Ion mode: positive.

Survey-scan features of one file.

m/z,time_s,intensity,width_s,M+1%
304.041,100,7.8e1,12,-
130.047,100,5.2e1,3,-
326.968,101,6.0e1,4,-
298.011,102,4.2e1,6,-
326.964,103,7.4e1,6,-
211.962,104,9.7e1,6,-
228.968,104,9.1e1,6,-
130.050,105,4.5e1,9,-
228.007,105,4.2e1,8,-
102.014,108,3.0e1,11,-
270.092,109,4.5e1,4,-
470.105,112,8.7e1,3,-
231.088,112,4.2e1,4,-
309.025,112,5.4e1,5,-
145.047,112,3.0e1,4,-
484.112,113,6.6e1,3,-
308.081,113,6.5e1,5,-
312.130,113,5.9e1,3,-
355.069,113,3.2e1,4,-
346.048,113,3.1e1,4,-
136.076,114,4.2e1,4,-
182.081,114,1.1e2,3,-
165.055,114,7.7e1,4,-
166.072,115,6.4e1,3,-
113.023,115,5.0e1,4,-
186.958,116,4.6e1,12,-
414.160,117,8.2e1,2,-
130.006,121,2.9e1,5,-
138.092,121,5.2e1,4,-
102.013,121,3.0e1,15,-
147.047,123,9.4e1,3,-
152.058,123,3.2e1,3,-
140.035,125,3.8e1,3,-
375.113,127,3.5e1,3,-
158.962,128,1.4e2,29,-
186.957,128,4.8e1,10,-
130.009,129,3.3e1,25,-
128.952,129,6.4e1,20,-
130.967,130,7.3e1,20,-
113.964,130,1.3e2,28,-
342.139,131,8.3e1,3,-
158.002,131,9.1e1,27,-
111.021,131,2.9e1,10,-
124.040,132,4.9e1,2,-
102.015,132,3.8e1,6,-
429.976,133,6.7e1,4,-
315.998,133,1.6e2,6,-
332.055,134,1.0e2,6,-
1093.113,134,6.9e1,4,-
127.039,134,2.9e1,5,-
1095.115,134,1.6e2,3,99
1413.252,134,1.4e2,4,70
721.070,134,1.2e2,5,-
1493.217,134,1.1e2,4,88
1144.121,134,1.0e2,5,-
705.106,134,9.2e1,5,-
931.063,134,8.0e1,5,50
587.194,134,7.3e1,3,-
1866.256,134,7.0e1,3,69
316.080,134,6.2e1,7,-
764.135,134,5.1e1,4,-
1517.174,134,5.0e1,3,-
1146.126,134,4.9e1,3,-
684.174,134,4.8e1,5,-
1546.139,134,4.5e1,3,106
1333.302,134,3.9e1,2,-
1600.279,134,3.8e1,3,-
1600.780,134,3.4e1,3,-
1869.245,134,3.3e1,3,-
801.032,134,2.9e1,4,55
1120.160,135,1.6e2,3,48
132.380,135,1.1e2,3,-
375.056,135,1.0e2,4,-
1467.180,135,9.5e1,3,69
1786.311,135,7.7e1,3,105
145.051,135,6.4e1,4,-
851.098,135,6.3e1,5,-
1466.175,135,5.2e1,4,-
456.156,135,4.6e1,3,-
1437.214,135,4.3e1,4,-
785.060,135,4.2e1,5,-
1430.280,135,3.8e1,3,-
1839.214,135,3.3e1,4,-
1885.299,135,3.1e1,3,-
1512.236,135,2.9e1,3,-
609.091,135,8.2e1,5,-
488.123,135,3.1e1,7,-
720.060,136,8.1e1,5,-
1145.119,136,5.1e1,4,-
479.054,136,4.9e1,6,-
590.029,136,1.1e2,5,-
723.069,136,4.9e1,5,-
317.002,136,3.4e1,3,-
610.083,136,3.3e1,3,-
348.017,137,1.6e2,8,24
412.003,137,4.6e1,6,-
349.018,137,3.8e1,6,-
381.000,137,3.0e1,5,-
318.058,138,1.1e2,5,-
426.969,138,4.9e1,4,-
